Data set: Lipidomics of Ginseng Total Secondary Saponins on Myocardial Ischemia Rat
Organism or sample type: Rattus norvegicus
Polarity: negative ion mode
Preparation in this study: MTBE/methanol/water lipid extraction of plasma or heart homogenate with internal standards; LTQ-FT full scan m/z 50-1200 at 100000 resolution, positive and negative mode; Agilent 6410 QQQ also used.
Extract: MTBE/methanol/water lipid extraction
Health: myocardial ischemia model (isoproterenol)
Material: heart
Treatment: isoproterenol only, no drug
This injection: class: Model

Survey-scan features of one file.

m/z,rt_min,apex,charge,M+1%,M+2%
660.348,8.61,6.1e3,-,-,-
949.558,8.61,2.0e3,-,-,-
1199.648,8.63,6.0e3,-,-,-
803.282,8.63,4.8e3,-,-,-
1099.612,8.63,4.5e3,-,-,-
502.271,8.63,2.9e3,-,-,-
729.277,8.63,2.7e3,-,-,-
684.296,8.63,2.5e3,-,-,-
627.408,8.63,2.0e3,-,-,-
554.325,8.65,1.1e4,1,25,-
567.271,8.65,8.3e3,1,22,-
1066.622,8.65,7.4e3,1,55,-
966.585,8.65,3.1e3,-,-,-
916.569,8.65,2.7e3,-,-,-
620.354,8.67,8.1e3,-,-,-
904.575,8.67,3.9e3,1,56,-
504.301,8.67,1.7e3,-,-,-
504.310,8.69,1.4e4,1,31,-
966.661,8.69,6.0e3,1,69,-
999.716,8.69,5.4e3,1,53,-
485.283,8.69,3.5e3,-,-,-
642.377,8.70,8.4e3,-,-,-
791.490,8.70,7.6e3,1,44,-
991.601,8.70,6.6e3,-,-,-
572.297,8.70,5.5e3,-,-,-
949.671,8.70,3.6e3,-,-,-
1124.627,8.70,2.6e3,-,-,-
603.270,8.70,2.6e3,-,-,-
1053.620,8.70,2.3e3,1,91,-
592.287,8.72,1.3e4,1,23,-
614.268,8.72,1.1e4,1,24,-
1049.608,8.72,9.5e3,-,-,-
918.495,8.72,3.8e3,-,-,-
426.788,8.72,1.2e3,-,-,-
682.256,8.74,4.5e3,1,36,-
934.580,8.74,2.4e3,-,-,-
736.480,8.74,2.1e3,-,-,-
750.244,8.74,1.8e3,-,-,-
1017.706,8.74,1.3e3,-,-,-
464.315,8.76,1.1e4,1,24,-
532.302,8.76,4.4e3,-,-,-
805.410,8.76,3.8e3,-,-,-
409.273,8.76,2.8e3,-,-,-
600.290,8.76,1.1e3,-,-,-
624.239,8.78,1.4e3,-,-,-
475.284,8.80,3.2e3,-,-,-
464.308,8.80,1.5e3,-,-,-
437.268,8.81,7.8e3,1,24,-
622.313,8.81,6.2e3,-,-,-
580.363,8.81,5.5e3,-,-,-
661.275,8.83,3.8e3,-,-,-
905.580,8.83,1.4e3,-,-,-
602.258,8.89,7.8e3,-,-,-
568.340,8.89,4.6e3,-,-,-
528.287,8.89,3.6e3,-,-,-
836.565,8.89,1.1e3,-,-,-
492.310,8.90,3.8e3,-,-,-
585.341,8.92,2.2e3,-,-,-
662.280,8.92,1.6e3,-,-,-
618.378,8.94,5.8e3,-,-,-
588.331,8.94,5.4e3,1,30,-
1034.671,8.94,4.7e3,1,64,-
524.279,8.94,4.3e3,-,-,-
623.236,8.94,4.0e3,-,-,-
435.288,8.94,3.8e3,-,-,-
564.331,8.94,3.6e3,-,-,-
950.675,8.94,2.1e3,-,-,-
612.330,8.94,1.6e3,-,-,-
579.291,8.96,1.4e4,1,30,-
554.325,8.96,1.3e4,-,-,-
647.279,8.96,2.9e3,-,-,-
763.532,8.98,1.1e4,1,42,-
992.621,8.98,1.1e4,1,45,-
916.605,8.98,4.0e3,-,-,-
939.643,8.98,3.4e3,-,-,-
565.287,8.98,2.6e3,-,-,-
838.593,8.98,2.1e3,-,-,-
983.609,9.00,9.3e3,1,48,-
500.278,9.00,7.6e3,1,33,-
587.239,9.00,1.6e3,-,-,-
610.266,9.01,2.8e3,-,-,-
598.313,9.03,4.6e3,-,-,-
1053.690,9.05,3.7e3,-,-,-
840.311,9.05,2.8e3,-,-,-
772.324,9.07,8.5e3,-,-,-
738.536,9.07,8.4e3,-,-,-
653.339,9.07,5.9e3,-,-,-
626.320,9.07,5.1e3,-,-,-
1023.642,9.07,2.5e3,-,-,-
568.118,9.07,2.4e3,2,99,-
567.981,9.07,1.4e3,-,-,-
567.930,9.07,1.3e3,-,-,-
698.319,9.09,8.4e3,-,-,-
652.322,9.09,6.6e3,1,28,-
568.657,9.09,2.8e3,-,-,-
568.089,9.09,1.7e3,-,-,-
594.377,9.10,1.1e4,1,50,-
922.639,9.10,8.1e3,-,-,-
569.382,9.10,5.4e3,-,-,-
644.393,9.10,4.2e3,-,-,-
1124.617,9.10,4.1e3,-,-,-
568.629,9.10,3.7e3,-,-,-
1109.720,9.10,3.5e3,-,-,-
1081.695,9.10,3.4e3,-,-,-
568.041,9.10,2.6e3,2,91,-
568.671,9.10,2.6e3,-,-,-
568.141,9.10,2.6e3,3,166,-
568.112,9.10,2.5e3,2,96,-
568.604,9.10,2.4e3,-,-,-
568.642,9.10,2.3e3,-,-,-
568.128,9.10,2.2e3,2,91,-
568.076,9.10,1.9e3,2,111,-
568.052,9.10,1.9e3,-,-,-
568.693,9.10,1.7e3,-,-,-
568.609,9.10,1.7e3,-,-,-
568.661,9.10,1.6e3,-,-,-
568.788,9.10,1.5e3,-,-,-
568.066,9.10,1.3e3,-,-,-
545.863,9.12,7.7e3,-,-,-
552.330,9.12,4.6e3,-,-,-
568.597,9.12,2.4e3,-,-,-
571.471,9.12,2.2e3,-,-,-
568.097,9.12,2.0e3,-,-,-
904.575,9.12,1.9e3,-,-,-
1004.626,9.12,1.6e3,-,-,-
1139.648,9.14,7.4e3,-,-,-
960.633,9.14,4.2e3,-,-,-
567.963,9.14,1.8e3,-,-,-
480.293,9.15,1.2e4,1,17,-
501.836,9.17,1.1e4,-,-,-
480.316,9.17,9.3e3,1,30,-
480.282,9.17,5.1e3,-,-,-
480.277,9.17,4.5e3,-,-,-
480.340,9.17,4.0e3,-,-,-
480.337,9.17,3.8e3,-,-,-
480.348,9.17,3.5e3,-,-,-
480.273,9.17,3.1e3,-,-,-
480.392,9.17,2.4e3,-,-,-
1051.594,9.19,1.3e4,-,-,-
855.583,9.19,5.1e3,-,-,-
565.286,9.19,4.9e3,-,-,-
480.331,9.19,3.6e3,-,-,-
961.329,9.19,2.5e3,3,262,-
480.371,9.19,2.3e3,-,-,-
962.598,9.22,1.2e4,-,-,-
1037.655,9.22,1.1e4,-,-,-
987.640,9.22,8.2e3,-,-,-
543.304,9.22,6.5e3,-,-,-
481.297,9.22,4.1e3,-,-,-
966.658,9.24,9.4e3,-,-,-
1052.597,9.24,7.9e3,-,-,-
1005.587,9.24,2.8e3,-,-,-
616.283,9.25,1.3e4,1,35,-
466.299,9.27,1.1e4,-,-,-
1022.567,9.27,1.1e4,-,-,-
1129.785,9.27,7.6e3,1,59,-
1019.629,9.27,4.9e3,-,-,-
495.289,9.28,1.0e4,-,-,-
451.786,9.28,8.1e3,-,-,-
990.603,9.28,7.4e3,-,-,-
1029.687,9.28,7.0e3,-,-,-
933.561,9.28,2.2e3,-,-,-
967.662,9.30,4.9e3,-,-,-
890.562,9.30,2.6e3,-,-,-
952.565,9.30,2.6e3,-,-,-
993.540,9.32,7.9e3,1,54,-
939.640,9.32,4.2e3,1,58,-
524.278,9.34,6.7e3,-,-,-
655.244,9.34,5.1e3,-,-,-
684.271,9.34,3.5e3,-,-,-
535.244,9.34,2.6e3,-,-,-
1008.630,9.35,5.1e3,-,-,-
871.547,9.35,3.6e3,-,-,-
723.233,9.35,3.0e3,-,-,-
980.596,9.35,2.5e3,-,-,-
958.615,9.37,1.1e4,1,42,-
519.262,9.37,6.9e3,-,-,-
494.325,9.37,5.1e3,-,-,-
791.490,9.37,4.2e3,-,-,-
624.328,9.37,3.7e3,-,-,-
736.480,9.37,2.0e3,-,-,-
574.312,9.39,1.0e4,1,43,-
714.477,9.39,9.4e3,-,-,-
715.470,9.39,7.0e3,1,43,-
918.493,9.39,3.2e3,-,-,-
603.270,9.39,2.8e3,-,-,-
950.676,9.41,2.0e3,-,-,-
566.347,9.43,3.8e3,-,-,-
554.383,9.45,1.4e4,-,-,-
564.331,9.45,3.5e3,-,-,-
792.494,9.45,2.1e3,-,-,-
473.283,9.46,4.3e3,-,-,-
506.317,9.46,1.2e3,-,-,-
730.408,9.48,6.1e3,-,-,-
622.371,9.48,6.0e3,-,-,-
477.299,9.48,4.1e3,-,-,-
793.404,9.48,3.4e3,-,-,-
592.266,9.48,1.2e3,-,-,-
601.243,9.48,1.1e3,-,-,-
776.413,9.50,5.4e3,-,-,-
622.373,9.52,1.2e4,1,43,-
464.315,9.52,6.4e3,-,-,-
620.394,9.52,3.0e3,-,-,-
500.279,9.54,5.4e3,-,-,-
568.266,9.54,1.9e3,-,-,-
741.548,9.54,1.8e3,-,-,-
466.331,9.55,1.5e4,1,23,-
534.318,9.55,4.0e3,-,-,-
528.310,9.55,3.0e3,-,-,-
662.279,9.57,1.6e3,-,-,-
650.366,9.59,7.6e3,-,-,-
655.473,9.59,5.4e3,1,42,-
589.334,9.59,1.5e3,-,-,-
532.342,9.61,4.6e3,-,-,-
736.480,9.63,1.4e3,-,-,-
582.369,9.63,1.3e3,-,-,-
530.303,9.65,2.6e3,-,-,-
603.261,9.65,1.6e3,-,-,-
562.314,9.68,1.3e4,1,25,-
825.395,9.68,4.6e3,-,-,-
630.301,9.68,4.2e3,-,-,-
766.275,9.68,1.7e3,-,-,-
592.267,9.68,1.6e3,-,-,-
698.288,9.70,2.1e3,-,-,-
627.409,9.70,1.6e3,-,-,-
805.411,9.72,3.7e3,-,-,-
588.331,9.74,4.2e3,-,-,-
693.548,9.74,3.1e3,-,-,-
612.332,9.74,1.4e3,-,-,-
661.276,9.76,4.3e3,-,-,-
939.644,9.76,3.9e3,-,-,-
533.287,9.76,3.8e3,-,-,-
828.571,9.76,2.0e3,-,-,-
724.441,9.76,1.2e3,-,-,-
465.299,9.77,1.0e4,1,24,-
689.517,9.77,5.4e3,-,-,-
601.246,9.77,1.3e3,-,-,-
769.580,9.79,1.0e4,1,48,-
787.551,9.79,9.6e3,1,44,-
804.542,9.79,6.3e3,-,-,-
829.559,9.79,3.6e3,-,-,-
786.556,9.79,3.4e3,-,-,-
791.565,9.81,2.7e3,-,-,-
855.539,9.81,2.3e3,-,-,-
691.225,9.81,2.1e3,-,-,-
623.237,9.83,5.9e3,-,-,-
587.239,9.83,1.3e3,-,-,-
566.347,9.88,2.7e3,-,-,-
624.241,9.88,1.7e3,-,-,-
728.392,9.90,5.1e3,-,-,-
610.373,9.96,3.1e3,-,-,-
480.302,9.96,1.2e3,-,-,-
549.301,9.97,1.3e3,-,-,-
740.472,9.99,2.7e3,1,40,-
712.397,10.01,1.1e4,1,47,-
681.296,10.01,4.6e3,-,-,-
664.381,10.01,4.4e3,-,-,-
624.389,10.06,3.1e3,-,-,-
644.316,10.10,2.1e3,-,-,-
603.270,10.10,1.9e3,-,-,-
501.282,10.10,1.5e3,-,-,-
576.329,10.12,6.9e3,-,-,-
622.409,10.16,5.0e3,-,-,-
479.315,10.17,2.7e3,-,-,-
736.479,10.17,1.4e3,-,-,-
774.398,10.19,4.5e3,-,-,-
939.644,10.21,3.4e3,1,48,-
534.357,10.23,9.3e3,1,46,-
533.293,10.23,5.5e3,-,-,-
966.664,10.23,4.7e3,-,-,-
716.475,10.23,2.2e3,-,-,-
601.280,10.23,1.6e3,-,-,-
602.345,10.25,1.9e3,-,-,-
691.224,10.25,1.3e3,-,-,-
540.332,10.27,2.7e3,-,-,-
624.241,10.28,1.9e3,-,-,-
775.393,10.30,1.4e4,-,-,-
826.391,10.30,9.7e3,1,37,-
748.374,10.30,7.2e3,1,63,-
790.430,10.30,2.9e3,-,-,-
603.271,10.30,2.4e3,-,-,-
528.310,10.32,2.1e3,-,-,-
844.402,10.34,8.2e3,-,-,-
766.385,10.34,8.2e3,1,40,-
793.404,10.34,6.1e3,-,-,-
730.408,10.36,7.1e3,1,47,-
569.366,10.37,1.7e3,-,-,-
918.496,10.39,2.3e3,-,-,-
526.294,10.39,1.2e3,-,-,-
966.663,10.41,1.1e4,1,49,-
774.434,10.41,1.0e4,1,45,-
904.576,10.41,4.4e3,-,-,-
950.675,10.41,4.4e3,-,-,-
455.319,10.43,1.3e4,-,-,-
939.643,10.43,1.0e4,1,49,-
560.373,10.43,5.1e3,-,-,-
763.570,10.43,4.4e3,-,-,-
500.279,10.43,4.4e3,-,-,-
457.298,10.45,1.1e4,1,27,-
996.671,10.47,1.4e4,-,-,-
536.342,10.47,1.1e4,-,-,-
791.490,10.47,5.1e3,-,-,-
627.410,10.47,2.7e3,-,-,-
736.480,10.47,1.7e3,-,-,-
524.278,10.50,7.2e3,1,27,-
921.492,10.52,5.1e3,-,-,-
992.602,10.56,4.4e3,-,-,-
760.381,10.56,4.0e3,-,-,-
744.178,10.57,6.8e3,2,110,-
744.125,10.57,6.7e3,2,125,-
745.261,10.57,5.9e3,3,73,-
744.779,10.57,5.6e3,3,75,-
744.813,10.57,5.2e3,3,87,-
743.964,10.57,5.2e3,1,70,-
744.792,10.57,5.1e3,3,83,-
744.105,10.57,5.0e3,-,-,-
744.832,10.57,4.9e3,3,94,-
745.007,10.57,4.6e3,3,208,-
993.605,10.57,4.4e3,-,-,-
744.018,10.57,4.4e3,-,-,-
744.038,10.57,4.4e3,1,74,-
745.027,10.57,4.1e3,-,-,-
745.714,10.57,3.5e3,-,-,-
745.657,10.57,3.4e3,-,-,-
743.915,10.57,3.2e3,-,-,-
743.814,10.57,3.1e3,3,157,-
743.552,10.57,3.0e3,3,95,-
743.938,10.57,2.9e3,-,-,-
743.395,10.57,2.4e3,2,93,-
743.878,10.57,2.3e3,-,-,-
954.659,10.59,1.1e4,-,-,-
758.439,10.59,1.1e4,1,55,-
744.652,10.59,8.4e3,2,52,-
744.665,10.59,8.4e3,2,54,-
744.152,10.59,7.6e3,2,101,-
744.719,10.59,7.2e3,2,87,-
744.705,10.59,7.1e3,2,64,-
744.165,10.59,6.9e3,2,109,-
744.732,10.59,6.8e3,3,68,-
744.745,10.59,6.5e3,3,68,-
480.310,10.59,6.5e3,-,-,-
744.739,10.59,6.4e3,3,69,-
744.138,10.59,6.3e3,2,124,-
744.771,10.59,6.2e3,3,72,-
744.786,10.59,6.2e3,3,69,-
744.759,10.59,6.0e3,3,80,-
744.712,10.59,5.9e3,3,79,-
744.078,10.59,5.8e3,1,61,-
744.172,10.59,5.8e3,2,129,-
744.826,10.59,5.8e3,3,86,-
744.806,10.59,5.4e3,3,107,-
744.866,10.59,5.4e3,3,96,-
744.725,10.59,5.3e3,3,84,-
744.873,10.59,5.3e3,3,86,-
744.886,10.59,5.3e3,3,117,-
744.993,10.59,5.3e3,3,180,-
744.839,10.59,5.2e3,3,95,-
744.752,10.59,5.1e3,3,93,-
744.098,10.59,5.0e3,-,-,-
744.766,10.59,5.0e3,3,108,-
744.819,10.59,4.9e3,3,88,-
744.799,10.59,4.9e3,3,101,-
745.013,10.59,4.9e3,2,147,-
744.846,10.59,4.9e3,3,101,-
744.158,10.59,4.8e3,-,-,-
745.040,10.59,4.8e3,2,125,-
744.111,10.59,4.8e3,-,-,-
744.118,10.59,4.7e3,-,-,-
744.131,10.59,4.7e3,-,-,-
744.065,10.59,4.5e3,1,72,-
744.853,10.59,4.5e3,3,114,-
744.031,10.59,4.4e3,-,-,-
744.051,10.59,4.3e3,1,76,-
745.033,10.59,4.2e3,2,110,-
744.092,10.59,4.1e3,-,-,-
743.718,10.59,4.0e3,3,111,-
745.127,10.59,3.8e3,2,94,-
744.085,10.59,3.7e3,-,-,-
745.020,10.59,3.7e3,-,-,-
744.004,10.59,3.5e3,-,-,-
744.045,10.59,3.5e3,-,-,-
745.603,10.59,3.4e3,-,-,-
744.071,10.59,3.4e3,-,-,-
744.011,10.59,3.3e3,-,-,-
745.000,10.59,3.3e3,-,-,-
743.957,10.59,3.3e3,-,-,-
743.944,10.59,3.2e3,-,-,-
743.991,10.59,3.1e3,-,-,-
743.921,10.59,2.9e3,-,-,-
744.024,10.59,2.9e3,-,-,-
745.727,10.59,2.7e3,-,-,-
743.864,10.59,2.7e3,-,-,-
743.884,10.59,2.6e3,-,-,-
745.747,10.59,2.4e3,-,-,-
743.639,10.59,2.1e3,3,137,-
743.792,10.59,2.1e3,-,-,-
745.813,10.59,1.7e3,2,142,-
763.419,10.62,7.2e3,-,-,-
758.439,10.70,8.9e3,-,-,-
955.661,10.70,2.3e3,-,-,-
